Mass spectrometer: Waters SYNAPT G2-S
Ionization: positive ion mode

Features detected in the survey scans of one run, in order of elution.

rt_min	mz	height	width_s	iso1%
15.96	848.711	5.3e3	16	-
15.96	848.565	4.8e3	30	-
15.96	827.659	4.8e3	16	-
15.96	846.556	4.1e3	26	-
16.05	770.228	8.5e3	14	-
16.05	770.375	8.1e3	25	-
16.05	770.187	5.7e3	21	110
16.05	799.616	5.6e3	21	-
16.05	839.449	5.4e3	25	-
16.05	838.752	5.1e3	25	99
16.05	770.272	5.0e3	17	-
16.05	735.354	4.2e3	29	-
16.05	849.790	4.0e3	25	-
16.05	763.094	3.7e3	21	221
16.19	202.872	8.5e3	13	-
16.19	172.862	7.1e3	13	-
16.19	230.890	6.8e3	20	-
16.19	244.866	5.6e3	13	-
16.19	278.833	3.6e3	17	-
16.19	245.865	3.3e3	17	-
16.19	186.900	2.3e3	13	-
16.25	217.859	4.8e3	20	-
16.25	363.789	4.6e3	25	-
16.25	258.885	3.7e3	25	-
16.25	320.792	1.8e3	12	-
16.25	136.062	1.6e3	32	-
16.25	262.860	1.3e3	15	-
16.33	295.835	2.9e3	24	-
16.33	462.266	1.7e3	20	-
16.33	340.808	1.2e3	20	-
16.39	347.816	1.7e3	32	-
16.39	518.320	1.6e3	36	33
16.39	290.858	8.4e2	33	-
16.39	392.812	7.7e2	62	-
16.39	323.831	6.2e2	20	-
16.39	334.789	5.8e2	32	-
16.39	195.912	4.6e2	32	-
16.39	279.834	4.3e2	15	-
16.45	240.883	8.7e2	51	-
16.45	402.776	7.2e2	28	-
